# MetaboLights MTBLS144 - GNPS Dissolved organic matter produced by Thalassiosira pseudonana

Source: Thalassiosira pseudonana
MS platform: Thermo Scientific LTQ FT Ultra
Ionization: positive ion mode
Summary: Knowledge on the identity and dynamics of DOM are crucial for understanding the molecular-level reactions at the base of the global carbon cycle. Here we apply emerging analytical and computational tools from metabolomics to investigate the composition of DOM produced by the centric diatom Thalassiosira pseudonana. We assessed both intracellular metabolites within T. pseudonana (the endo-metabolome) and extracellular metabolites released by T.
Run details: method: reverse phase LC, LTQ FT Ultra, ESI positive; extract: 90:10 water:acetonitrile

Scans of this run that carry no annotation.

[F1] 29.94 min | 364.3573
+ [up to 10%]: 121.1167, 163.0540, 177.2056, 182.2028, 191.1333, 226.9579, 280.1958, 294.3114 | ++ [10 to 50%]: 135.0838, 196.1545, 210.1239, 224.1745, 247.2318, 265.1955, 266.2477, 283.3008, 308.2689 | +++ [over 50%]: 282.2279

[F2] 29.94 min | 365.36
+ [up to 10%]: 177.1484, 224.1816, 238.1823, 248.2611, 308.2131 | ++ [10 to 50%]: 135.1485, 149.1968, 163.1280, 182.1435, 196.1016, 210.1607, 247.1297, 265.2484, 266.1740, 283.2551, 284.2359, 294.2378 | +++ [over 50%]: 282.2752

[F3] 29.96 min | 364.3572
+ [up to 10%]: 226.9553, 238.2125, 252.2472, 280.2268 | ++ [10 to 50%]: 121.0627, 135.1052, 149.1908, 163.1343, 182.1387, 196.1102, 210.1529, 224.2192, 247.3080, 265.2081, 283.2894, 294.2477, 308.2317 | +++ [over 50%]: 282.2485

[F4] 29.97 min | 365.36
+ [up to 10%]: 135.0904, 163.0933, 224.1851, 238.2209, 266.2170, 280.1718, 294.2292, 308.2826, 322.3280 | ++ [10 to 50%]: 149.1257, 182.1029, 196.2379, 210.2197, 247.2119, 265.1226, 283.2992, 284.2382 | +++ [over 50%]: 282.2280

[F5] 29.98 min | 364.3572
+ [up to 10%]: 121.1531, 163.1497, 168.1442, 177.1154, 182.2211, 226.9276, 280.2759 | ++ [10 to 50%]: 149.1086, 196.1873, 210.1520, 224.2076, 247.2387, 265.2012, 266.2101, 283.2934, 294.2689, 308.2277 | +++ [over 50%]: 282.2542

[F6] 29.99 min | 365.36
+ [up to 10%]: 191.0883 | ++ [10 to 50%]: 121.0168, 135.1188, 149.1433, 182.1991, 196.1059, 210.1963, 224.2332, 238.2134, 247.1902, 265.2252, 266.2089, 280.3214, 283.2641, 294.3051, 308.3742 | +++ [over 50%]: 282.2773, 284.2563

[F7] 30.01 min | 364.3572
+ [up to 10%]: 177.1531, 226.8719, 248.1636 | ++ [10 to 50%]: 121.0986, 135.1390, 149.1246, 163.1761, 182.2324, 196.1462, 210.1527, 224.1664, 247.2972, 265.2592, 266.3262, 280.2236, 283.2990, 308.2713 | +++ [over 50%]: 282.2366

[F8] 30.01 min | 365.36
+ [up to 10%]: 163.1711, 168.1209, 238.1443, 248.2681, 252.1463, 294.3061, 308.2597 | ++ [10 to 50%]: 135.0992, 149.0846, 210.2129, 224.1615, 247.1752, 265.2275, 266.3235, 280.2488, 283.2959 | +++ [over 50%]: 282.2621, 284.2710

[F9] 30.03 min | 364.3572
+ [up to 10%]: 111.1308, 126.1052, 177.1298, 227.0231, 252.2223, 280.3480, 295.1109, 308.2765 | ++ [10 to 50%]: 135.1083, 182.2229, 210.1489, 224.2542, 247.2246, 265.2396, 266.2171, 283.2093, 294.2833 | +++ [over 50%]: 282.2610

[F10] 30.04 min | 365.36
+ [up to 10%]: 163.2120, 177.1625, 182.1234, 191.2226, 224.2657, 280.2131, 294.2786 | ++ [10 to 50%]: 135.0871, 149.1331, 196.1665, 210.2159, 247.2579, 265.2110, 266.2913, 283.2614, 308.2488 | +++ [over 50%]: 282.2260, 284.3140

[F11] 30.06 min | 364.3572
+ [up to 10%]: 121.0762, 224.1539, 226.9892, 252.2974 | ++ [10 to 50%]: 135.0594, 149.0945, 163.0950, 182.1763, 191.1637, 196.0382, 210.1595, 247.1752, 265.2062, 266.2685, 280.2377, 283.1926, 294.2845 | +++ [over 50%]: 282.2730

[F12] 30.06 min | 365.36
+ [up to 10%]: 121.0708, 168.1832, 177.0503, 248.2147, 266.1978, 294.3054, 296.7641 | ++ [10 to 50%]: 149.1068, 182.1722, 196.2018, 224.2849, 247.2277, 265.1488, 280.2766, 283.1874, 308.2925 | +++ [over 50%]: 282.2031, 284.2626
